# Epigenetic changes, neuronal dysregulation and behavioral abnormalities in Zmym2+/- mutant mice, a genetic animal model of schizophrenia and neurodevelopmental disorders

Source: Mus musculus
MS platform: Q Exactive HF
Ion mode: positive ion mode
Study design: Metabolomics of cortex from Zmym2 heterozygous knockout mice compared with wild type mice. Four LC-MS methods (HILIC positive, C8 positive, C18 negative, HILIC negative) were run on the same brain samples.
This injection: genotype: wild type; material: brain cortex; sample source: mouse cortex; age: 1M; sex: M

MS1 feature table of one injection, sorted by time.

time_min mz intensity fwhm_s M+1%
9.90 144.982 2.7e5 1 -
9.91 114.067 1.1e6 2 -
9.91 158.027 4.7e5 3 -
9.92 104.071 4.1e5 10 -
9.92 109.076 3.8e5 6 6
9.92 134.045 2.8e5 5 -
9.93 125.987 2.3e6 7 -
9.93 247.167 2.2e6 9 -
9.94 74.097 1.5e6 2 -
9.94 161.129 1.2e6 7 8
9.94 100.076 2.1e6 1 -
9.94 118.087 1.2e6 1 -
9.95 198.186 1.8e6 7 11
9.95 74.097 1.3e6 1 -
9.95 196.170 1.0e6 2 -
9.96 158.027 4.6e5 2 -
9.96 118.065 2.8e5 3 -
9.98 122.072 3.0e5 1 -
9.98 123.056 3.2e5 2 -
9.99 122.072 6.2e5 1 9
10.00 100.076 2.2e6 4 -
10.00 118.087 1.1e6 4 -
10.00 114.067 1.1e6 2 -
10.00 158.027 4.9e5 2 -
10.00 147.113 4.0e5 3 -
10.02 125.987 2.2e6 2 -
10.02 227.114 2.1e6 6 10
10.02 114.067 9.7e5 2 -
10.02 118.065 2.9e5 3 -
10.03 118.087 1.1e6 2 -
10.03 122.072 7.8e5 3 -
10.03 142.027 7.3e5 2 -
10.03 188.176 6.4e5 2 -
10.03 124.087 1.0e6 2 -
10.03 144.048 2.7e5 5 6
10.03 74.097 1.4e6 5 -
10.04 196.170 1.1e6 4 -
10.04 241.130 4.2e5 1 -
10.05 188.176 7.2e5 1 -
10.05 104.071 3.9e5 3 -
10.05 125.987 2.2e6 2 -
10.05 74.097 1.4e6 2 -
10.05 114.067 1.2e6 1 -
10.05 148.061 4.6e5 3 -
10.06 74.097 1.4e6 1 -
10.06 167.013 1.3e6 10 -
10.07 147.113 4.0e5 2 -
10.07 142.027 6.6e5 2 -
10.08 198.186 1.8e6 3 -
10.08 118.087 1.2e6 3 -
10.08 196.170 1.0e6 3 -
10.08 74.097 1.5e6 3 -
10.09 188.176 1.9e6 2 -
10.09 123.056 3.2e5 3 -
10.09 100.076 2.1e6 2 -
10.10 132.077 2.6e6 5 -
10.10 231.116 5.4e5 17 -
10.10 158.027 5.3e5 7 -
10.10 196.170 1.0e6 1 -
10.11 125.987 2.0e6 2 -
10.11 118.087 1.2e6 1 -
10.11 223.119 2.9e5 5 13
10.11 188.176 2.4e6 4 10
10.11 198.186 1.8e6 7 -
10.11 114.067 1.2e6 3 -
10.11 124.087 1.0e6 2 -
10.11 142.027 6.5e5 7 -
10.11 110.072 4.8e5 5 -
10.11 157.080 4.3e5 2 -
10.11 279.085 3.0e5 5 -
10.11 118.065 2.9e5 10 -
10.11 263.112 2.9e5 5 12
10.12 132.077 2.6e6 3 -
10.12 170.093 6.0e5 6 7
10.12 104.071 4.4e5 6 -
10.12 146.165 3.6e5 4 -
10.12 449.624 2.8e5 7 68
10.13 74.097 1.3e6 1 -
10.14 158.027 4.9e5 2 -
10.14 100.076 2.1e6 2 -
10.14 123.056 3.4e5 5 -
10.16 114.067 1.2e6 6 -
10.18 146.165 3.8e5 4 -
10.18 247.167 2.0e6 9 -
10.18 118.087 1.2e6 5 -
10.18 124.087 1.0e6 2 -
10.19 125.987 2.0e6 2 -
10.19 104.071 3.8e5 6 -
10.19 100.076 2.1e6 2 -
10.19 196.170 1.1e6 6 -
10.19 148.061 4.5e5 3 -
10.20 74.097 1.3e6 2 -
10.20 118.087 1.1e6 3 -
10.20 144.102 4.4e5 1 -
10.20 146.165 3.9e5 3 -
10.21 132.077 1.4e6 1 -
10.22 241.155 2.9e6 5 -
10.22 158.027 5.1e5 4 -
10.23 74.097 1.3e6 2 -
10.23 167.013 1.1e6 2 -
10.23 124.087 1.1e6 2 -
10.23 142.027 5.8e5 2 -
10.23 242.158 3.8e5 33 -
10.24 196.170 1.1e6 2 -
10.24 148.061 4.5e5 11 -
10.24 100.076 2.4e6 1 -
10.24 125.987 1.9e6 4 -
10.24 198.186 1.8e6 2 -
10.24 144.102 1.5e6 2 -
10.24 84.960 4.5e5 26 -
10.25 118.087 1.1e6 1 -
10.26 247.167 1.8e6 3 -
10.26 118.065 2.9e5 10 -
10.26 241.155 2.7e6 19 -
10.27 144.102 1.9e6 3 7
10.27 146.165 4.1e5 4 -
10.27 72.081 3.5e5 7 5
10.27 74.097 1.3e6 2 -
10.27 167.013 1.2e6 7 -
10.27 124.087 1.1e6 2 -
10.27 118.087 1.0e6 2 -
10.27 123.056 3.4e5 17 -
10.28 132.077 1.3e6 3 -
10.28 100.076 2.2e6 2 -
10.28 198.186 1.8e6 5 -
10.29 158.027 5.0e5 3 -
10.29 216.086 4.9e5 59 -
10.29 74.097 1.2e6 2 -
10.29 231.116 5.7e5 14 -
10.29 175.119 3.6e5 2 -
10.29 104.071 3.6e5 1 -
10.30 114.067 1.1e6 4 -
10.30 118.087 1.1e6 1 -
10.30 196.170 1.1e6 4 -
10.30 124.087 1.0e6 2 -
10.31 132.077 1.2e6 2 -
10.31 104.071 3.5e5 6 -
10.32 74.097 1.3e6 3 -
10.33 132.077 1.2e6 2 -
10.33 124.087 9.8e5 2 -
10.33 100.076 2.1e6 3 -
10.33 146.165 5.2e5 3 -
10.33 158.027 4.7e5 2 -
10.34 175.119 4.1e5 2 -
10.34 142.027 4.5e5 2 -
10.34 464.300 3.5e5 7 55
10.35 100.076 2.0e6 1 -
10.35 231.170 1.1e6 1 -
10.35 146.165 4.3e5 1 -
10.36 100.076 2.0e6 1 -
10.37 74.097 1.3e6 2 -
10.37 231.116 5.3e5 3 -
10.38 247.167 1.7e6 4 -
10.38 196.170 1.0e6 3 -
10.38 158.027 4.7e5 3 -
10.38 198.186 1.8e6 2 -
10.38 132.077 1.2e6 2 -
10.38 114.067 1.0e6 2 -
10.38 175.119 4.1e5 4 -
10.39 74.097 1.2e6 4 -
10.40 114.067 9.9e5 2 -
10.40 175.119 3.9e5 2 -
10.41 100.076 2.2e6 5 -
10.41 198.186 1.8e6 2 -
10.41 118.087 1.0e6 2 -
10.41 124.087 9.9e5 2 -
10.41 158.027 4.7e5 2 -
10.41 167.013 1.0e6 3 -
10.41 148.061 4.3e5 2 -
10.42 146.165 5.4e5 1 -
10.42 125.987 1.7e6 4 -
10.42 216.086 5.0e5 6 -
10.43 198.186 1.9e6 5 -
10.43 196.170 1.1e6 5 -
10.43 148.061 4.0e5 24 -
10.44 125.987 1.6e6 2 -
10.44 175.119 3.8e5 3 -
10.44 162.113 3.2e5 11 -
10.44 100.076 2.1e6 3 -
10.44 247.167 1.6e6 4 -
10.44 114.067 1.1e6 2 -
10.44 399.145 1.0e6 9 17
10.44 124.087 9.7e5 3 -
10.44 146.165 5.3e5 2 -
10.44 104.071 3.5e5 8 -
10.45 118.087 9.9e5 1 -
10.45 158.027 4.8e5 4 -
10.46 125.987 1.5e6 1 -
10.47 118.087 1.0e6 2 -
10.47 124.087 9.7e5 4 -
10.49 74.097 1.3e6 4 -
10.50 100.076 2.1e6 1 -
10.50 114.067 1.1e6 6 -
10.51 167.013 1.0e6 4 -
10.52 196.170 1.0e6 4 -
10.52 158.027 4.7e5 1 -
10.52 100.076 2.2e6 4 -
10.52 198.186 1.8e6 4 -
10.52 247.166 1.7e6 4 -
10.52 118.087 1.1e6 2 -
10.52 142.027 4.0e5 1 -
10.52 104.071 3.5e5 1 -
10.52 118.065 2.7e5 8 -
10.52 231.116 5.6e5 4 -
10.52 216.086 4.9e5 8 -
10.54 175.144 1.4e6 6 -
10.54 118.087 1.1e6 4 -
10.54 124.087 9.6e5 3 -
10.54 142.027 4.0e5 1 -
10.54 252.144 3.6e5 5 -
10.55 158.027 4.8e5 3 -
10.56 146.165 7.1e5 6 -
10.56 132.077 9.9e5 2 -
10.56 229.155 8.5e5 3 12
10.56 478.975 3.3e5 7 12
10.56 100.076 2.2e6 2 -
10.56 74.097 1.2e6 2 -
10.56 175.119 3.1e5 4 -
10.57 124.087 9.6e5 2 -
10.58 247.167 1.8e6 16 -
10.58 125.987 1.5e6 2 -
10.58 114.067 1.0e6 2 -
10.59 100.076 2.2e6 1 -
10.59 198.186 1.8e6 2 -
10.59 74.097 1.2e6 4 -
10.59 167.013 9.4e5 2 -
10.59 216.086 5.1e5 2 -
10.60 158.027 5.2e5 3 -
10.60 241.155 2.3e6 8 -
10.60 100.076 2.1e6 1 -
10.60 114.067 1.2e6 3 -
10.60 229.155 7.7e5 2 -
10.60 198.124 3.1e5 2 10
10.61 196.170 1.0e6 2 -
10.61 158.027 4.6e5 1 -
10.62 231.116 6.0e5 6 -
10.63 175.144 3.4e5 1 -
10.64 196.170 1.0e6 2 -
10.64 104.107 6.6e5 2 -
10.65 100.076 2.2e6 2 -
10.65 118.087 1.1e6 3 -
10.65 124.087 9.6e5 4 -
10.65 142.027 3.9e5 15 -
10.65 198.186 1.8e6 2 1
10.65 161.129 1.6e6 10 -
10.65 132.077 1.6e6 2 -
10.65 146.165 8.7e5 5 -
10.65 175.119 4.0e5 3 -
10.65 175.144 3.4e5 2 -
10.66 132.077 1.5e6 5 -
10.67 104.107 1.7e6 1 -
10.67 125.987 1.5e6 2 -
10.67 158.027 5.1e5 11 -
10.67 259.108 3.8e5 1 -
10.68 196.170 1.0e6 2 -
10.68 418.231 2.9e5 7 -
10.69 146.165 1.0e6 3 -
10.69 113.108 4.9e5 5 8
10.69 100.076 2.2e6 2 -
10.69 114.067 1.5e6 2 -
10.69 125.987 1.5e6 2 -
10.69 167.013 1.0e6 7 -
10.69 342.062 2.9e5 6 -
10.70 539.201 4.1e5 6 -
10.71 537.697 3.8e5 4 -
10.71 118.087 9.4e5 4 -
10.71 125.000 6.1e5 6 -
10.71 184.074 5.3e5 6 -
10.71 277.084 4.7e5 6 22
10.71 665.747 3.6e5 4 47
10.72 553.170 1.3e6 6 -
10.72 259.107 9.5e5 4 -
10.72 794.297 7.7e5 4 -
10.72 534.187 7.1e5 4 38
10.72 405.635 4.2e5 5 35
10.72 662.738 3.0e5 4 45
10.73 216.086 5.2e5 17 -
10.73 261.117 3.1e5 6 -
10.74 198.186 1.9e6 4 -
10.74 74.097 1.1e6 1 -
10.74 231.116 6.1e5 4 -
10.74 196.170 1.1e6 8 -
10.74 554.173 2.9e5 5 -
10.74 258.090 2.9e5 5 -
10.75 258.093 3.5e5 2 -
10.75 132.077 1.1e6 1 7
10.75 118.065 4.0e5 13 -
10.75 199.189 2.9e5 22 -
10.76 146.165 1.5e6 5 -
10.76 196.170 1.0e6 3 -
10.76 118.087 9.3e5 1 -
10.76 493.985 3.1e5 5 -
10.77 198.186 1.9e6 2 -
10.77 125.987 1.6e6 2 -
10.77 100.076 2.4e6 5 -
10.77 258.103 9.9e5 1 -
10.77 241.130 4.3e5 5 14
10.78 493.651 3.9e5 6 -
10.78 231.116 6.3e5 20 -
10.79 241.155 2.2e6 9 -
10.79 146.165 1.6e6 2 -
10.79 74.097 1.2e6 4 -
10.79 114.067 1.2e6 3 -
10.79 118.087 1.1e6 4 -
10.79 167.013 9.0e5 4 -
10.79 104.071 3.8e5 16 -
10.79 141.001 2.8e5 13 -
10.79 161.129 8.4e5 1 -
10.79 123.056 3.7e5 17 -
10.80 125.987 1.4e6 1 -
10.80 132.077 1.4e6 8 -
10.80 132.077 1.5e6 2 -
10.81 100.076 2.2e6 1 -
10.81 198.186 1.8e6 6 -
10.81 158.027 4.7e5 2 -
10.81 175.119 3.0e5 3 -
10.82 100.076 2.1e6 1 7
10.83 161.129 9.7e5 4 -
10.83 118.087 9.8e5 3 -
10.83 175.119 3.0e5 2 8
10.84 146.165 2.8e6 3 -
10.84 158.027 5.5e5 2 -
10.84 84.960 3.5e5 12 -
10.84 74.097 1.2e6 3 -
10.85 125.987 1.5e6 2 -
10.86 233.150 1.1e6 5 10
10.86 104.071 3.2e5 2 -
10.88 255.145 6.2e5 6 12
10.88 158.027 4.9e5 3 -
10.89 142.027 3.1e5 21 -
10.90 114.067 1.1e6 3 -
10.90 100.076 2.2e6 1 -
10.90 74.097 1.2e6 3 -
10.91 198.186 1.8e6 1 -
10.92 124.087 9.2e5 3 -
10.92 161.129 4.1e5 3 -
10.92 100.076 2.1e6 1 -
10.92 125.987 1.5e6 5 -
10.92 167.013 8.6e5 2 -
10.92 104.071 3.2e5 30 -
10.93 216.086 5.4e5 16 -
10.93 158.027 5.2e5 3 -
10.94 114.067 1.1e6 6 -
10.94 100.076 2.2e6 4 -
10.95 118.065 2.9e5 4 -
10.95 125.987 1.4e6 2 -
10.95 124.087 8.5e5 2 -
10.96 74.097 1.2e6 1 -
10.96 148.061 3.4e5 13 -
10.97 161.129 2.8e5 7 -
10.97 124.087 8.6e5 2 -
10.97 167.013 8.2e5 3 -
10.98 158.027 5.3e5 2 -
11.00 125.987 1.4e6 4 -
11.00 74.097 1.2e6 5 -
11.00 118.087 1.0e6 5 -
11.01 508.326 3.8e5 7 62
11.02 100.076 2.1e6 1 -
11.02 158.027 5.2e5 4 -
11.02 123.056 3.2e5 2 -
11.03 100.076 2.1e6 1 -
11.06 74.097 1.2e6 3 -
11.06 148.061 3.1e5 3 -
11.06 129.139 2.9e5 2 -
11.07 100.076 2.0e6 2 -
11.08 198.186 1.8e6 14 -
11.08 125.987 1.4e6 4 -
11.08 158.027 5.4e5 1 -
11.08 84.960 3.3e5 19 -
11.08 118.065 2.8e5 6 -
11.08 148.061 3.3e5 19 -
11.09 114.067 1.0e6 3 -
11.09 74.097 1.2e6 3 -
11.10 246.181 2.2e6 2 -
11.10 167.013 7.7e5 3 -
11.12 246.181 2.5e6 3 12
11.12 100.076 2.2e6 4 -
11.12 196.170 1.1e6 5 -
11.12 167.013 8.0e5 3 -
11.12 231.116 5.9e5 3 -
11.12 205.155 2.7e5 2 -
11.12 158.027 5.1e5 4 -
11.12 118.065 2.8e5 3 -
11.13 123.056 3.3e5 7 -
11.14 114.067 9.6e5 1 -
11.14 124.087 8.8e5 6 -
11.15 74.097 1.2e6 2 -
11.16 118.087 9.9e5 1 -
11.16 205.155 5.8e5 4 9
11.16 158.027 5.2e5 2 -
11.18 196.170 1.0e6 2 -
11.18 167.013 7.6e5 3 -
11.18 123.056 3.2e5 5 -
11.19 100.076 2.0e6 1 -
11.20 74.097 1.2e6 3 -
11.20 125.987 1.2e6 2 -
11.20 118.065 2.9e5 4 -
11.21 100.076 2.2e6 2 -
11.21 124.087 8.1e5 5 -
11.21 216.086 5.4e5 9 -
